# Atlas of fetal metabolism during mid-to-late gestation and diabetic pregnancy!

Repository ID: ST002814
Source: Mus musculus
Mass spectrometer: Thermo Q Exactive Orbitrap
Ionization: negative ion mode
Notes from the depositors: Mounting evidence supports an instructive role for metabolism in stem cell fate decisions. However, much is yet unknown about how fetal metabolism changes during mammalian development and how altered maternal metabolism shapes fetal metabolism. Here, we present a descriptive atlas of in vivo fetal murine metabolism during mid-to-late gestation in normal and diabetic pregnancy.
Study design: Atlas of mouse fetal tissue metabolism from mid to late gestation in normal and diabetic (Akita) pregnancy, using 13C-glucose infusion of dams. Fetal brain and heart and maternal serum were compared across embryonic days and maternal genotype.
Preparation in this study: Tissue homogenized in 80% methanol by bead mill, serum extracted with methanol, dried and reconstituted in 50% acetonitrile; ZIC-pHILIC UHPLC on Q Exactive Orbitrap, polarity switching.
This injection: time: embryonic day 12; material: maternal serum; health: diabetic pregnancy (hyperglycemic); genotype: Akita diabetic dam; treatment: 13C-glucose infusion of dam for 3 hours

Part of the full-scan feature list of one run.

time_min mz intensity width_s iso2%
7.93 166.508 3.3e5 18 -
7.93 80.120 3.3e5 15 -
7.93 583.171 3.2e5 24 -
7.93 168.005 3.0e5 18 -
7.93 247.092 2.8e5 27 -
7.93 800.117 2.5e5 15 -
7.93 284.031 2.3e5 18 -
7.93 71.454 2.0e5 15 -
7.93 244.000 2.0e5 18 -
7.93 90.970 1.9e5 28 -
7.93 183.990 1.5e5 18 -
7.93 941.168 1.5e5 12 -
7.93 384.987 1.4e5 18 -
7.93 597.932 1.4e5 18 -
7.93 140.000 1.2e5 15 -
7.93 292.028 1.1e5 18 -
7.93 272.032 1.1e5 18 -
7.93 182.897 1.0e5 97 -
7.93 965.636 9.4e4 21 -
7.93 681.038 9.0e4 22 -
7.93 73.230 9.0e4 18 -
7.93 397.021 8.6e4 21 -
7.93 71.677 8.2e4 12 -
7.93 256.054 8.1e4 18 -
7.93 170.117 7.4e4 94 -
7.93 606.138 7.2e4 18 -
7.93 114.054 7.1e4 40 -
7.93 73.342 5.5e4 12 -
7.98 290.954 6.0e5 18 -
7.98 827.079 4.9e5 16 -
7.98 312.908 4.6e5 24 -
7.98 156.072 4.4e5 18 -
7.98 169.975 3.7e5 21 -
7.98 145.036 3.3e5 24 -
7.98 811.101 3.2e5 16 -
7.98 369.008 2.7e5 25 -
7.98 335.033 2.7e5 28 -
7.98 826.078 2.3e5 16 -
7.98 291.144 2.1e5 19 -
7.98 268.054 1.7e5 18 -
7.98 824.083 1.4e5 15 -
7.98 329.078 1.4e5 25 -
7.98 476.081 1.2e5 16 -
7.98 182.934 1.1e5 25 -
7.98 298.985 1.1e5 33 -
7.98 125.985 1.1e5 12 -
7.98 314.200 1.1e5 21 -
7.98 167.959 9.3e4 16 -
7.98 369.060 8.0e4 25 -
7.98 292.218 7.8e4 24 -
7.98 157.096 7.1e4 18 -
7.98 77.296 5.3e4 15 -
7.98 100.039 4.8e4 25 -
8.03 146.044 5.7e5 22 -
8.03 312.996 5.1e5 16 -
8.03 290.945 2.8e5 10 -
8.03 825.077 2.4e5 16 -
8.03 329.073 2.2e5 28 -
8.03 585.081 1.5e5 22 -
8.03 439.037 1.4e5 19 -
8.03 313.094 1.1e5 31 -
8.03 569.103 7.6e4 28 -
8.09 504.124 3.1e5 19 -
8.09 488.146 1.5e5 16 -
8.09 493.039 1.4e5 16 -
8.09 182.990 1.2e5 46 -
8.09 244.963 8.8e4 74 -
8.09 180.497 7.0e4 16 -
8.14 242.996 1.8e5 25 -
8.14 252.017 1.0e5 16 -
8.14 166.027 8.8e4 13 -
8.20 160.060 2.1e5 19 -
8.20 305.098 1.6e5 57 -
8.20 607.129 1.4e5 19 -
8.20 177.039 1.0e5 22 -
8.20 300.047 6.7e4 22 -
8.20 130.049 6.6e4 25 -
8.20 239.999 5.7e4 13 -
8.20 171.138 5.0e4 64 -
8.20 149.033 4.8e4 35 -
8.20 134.045 3.9e4 16 -
8.25 341.998 4.5e5 16 -
8.25 166.021 3.2e5 22 -
8.25 286.001 2.2e5 22 -
8.25 182.937 1.1e5 70 -
8.25 327.067 8.7e4 54 -
8.25 115.038 8.6e4 35 -
8.25 683.031 8.1e4 25 -
8.25 133.032 4.9e4 16 -
8.25 669.050 4.3e4 16 -
8.25 184.933 3.8e4 19 -
8.25 131.023 3.6e4 29 -
8.25 94.969 2.8e4 54 -
8.25 166.523 2.8e4 26 -
8.25 238.107 2.6e4 48 -
8.30 351.996 6.1e5 16 -
8.30 176.992 4.4e5 22 -
8.30 177.991 2.7e5 22 -
8.30 150.038 7.9e4 39 -
8.30 343.044 7.1e4 54 -
8.30 632.170 6.3e4 74 -
8.30 263.008 5.7e4 16 -
8.30 374.977 5.6e4 16 -
8.30 171.018 4.6e4 54 -
8.30 189.039 3.7e4 29 -
8.30 399.021 3.0e4 35 -
8.30 89.041 2.7e4 54 -
8.30 94.954 2.2e4 45 -
8.30 127.075 2.1e4 29 -
8.30 686.030 2.1e4 12 -
8.30 111.018 1.8e4 38 -
8.35 341.107 1.1e5 29 18
8.35 558.062 9.6e4 19 -
8.35 463.095 9.4e4 16 -
8.35 194.037 6.5e4 22 -
8.35 347.127 5.8e4 22 -
8.35 167.056 4.8e4 61 -
8.35 191.008 3.8e4 16 -
8.35 174.015 3.4e4 25 -
8.35 254.033 3.3e4 26 -
8.35 194.011 3.3e4 16 -
8.35 376.974 3.2e4 12 -
8.35 392.975 2.9e4 12 -
8.35 533.133 2.4e4 13 -
8.35 371.081 2.2e4 25 -
8.40 274.103 4.7e5 19 14
8.40 229.010 1.9e5 19 -
8.40 363.032 1.7e5 16 -
8.40 381.042 1.3e5 13 -
8.40 191.048 6.4e4 19 -
8.40 337.040 5.4e4 25 -
8.40 80.973 5.2e4 19 -
8.40 260.022 4.2e4 22 -
8.40 293.996 4.0e4 29 -
8.40 501.042 3.8e4 16 -
8.40 355.050 3.7e4 25 -
8.40 192.987 3.1e4 13 -
8.40 175.015 2.9e4 16 -
8.40 90.017 1.7e4 19 -
8.40 135.943 1.6e4 35 -
8.46 383.045 5.9e5 22 7
8.46 111.007 3.5e5 29 -
8.46 112.039 1.8e5 22 -
8.46 190.016 1.3e5 25 -
8.46 194.028 1.3e5 29 15
8.46 103.997 8.4e4 67 -
8.46 369.981 7.7e4 19 -
8.46 678.036 7.7e4 19 -
8.46 183.030 7.3e4 48 -
8.46 696.009 5.6e4 13 -
8.46 697.007 5.1e4 13 -
8.46 190.948 4.1e4 25 -
8.46 365.035 4.1e4 13 -
8.46 116.958 3.9e4 57 -
8.46 191.025 3.8e4 22 -
8.46 387.979 3.6e4 13 -
8.46 115.049 3.5e4 16 -
8.46 171.065 3.5e4 57 -
8.46 182.929 3.4e4 48 -
8.46 371.972 2.9e4 32 -
8.46 483.108 2.9e4 32 -
8.46 648.196 1.9e4 13 -
8.51 419.066 5.4e5 22 8
8.51 426.020 4.3e5 23 -
8.51 87.007 4.0e5 35 -
8.51 85.028 1.8e5 35 -
8.51 165.039 1.8e5 35 -
8.51 390.980 1.7e5 32 -
8.51 313.003 1.6e5 29 -
8.51 197.038 1.4e5 29 -
8.51 372.969 1.2e5 32 -
8.51 116.927 1.2e5 35 -
8.51 194.904 9.9e4 35 -
8.51 368.983 7.6e4 19 -
8.51 134.034 6.9e4 29 -
8.51 122.023 6.2e4 20 -
8.51 677.038 6.1e4 19 -
8.51 215.049 5.9e4 26 -
8.51 661.061 4.2e4 16 -
8.51 312.007 4.1e4 29 -
8.51 407.075 3.8e4 16 -
8.51 184.986 3.8e4 61 -
8.51 404.065 3.4e4 16 -
8.51 217.014 3.3e4 29 -
8.51 105.018 3.0e4 61 -
8.51 468.956 3.0e4 26 -
8.51 425.086 2.6e4 13 -
8.51 386.055 2.6e4 16 -
8.51 217.045 2.0e4 16 -
8.51 149.054 1.8e4 20 -
8.51 124.039 1.7e4 23 -
8.51 158.125 1.6e4 42 -
8.56 210.027 3.1e5 20 -
8.56 166.013 1.6e5 20 -
8.56 99.007 1.2e5 38 -
8.56 120.011 8.5e4 20 -
8.56 152.045 8.1e4 32 -
8.56 258.037 8.0e4 16 -
8.56 521.055 7.3e4 32 -
8.56 191.046 6.5e4 26 -
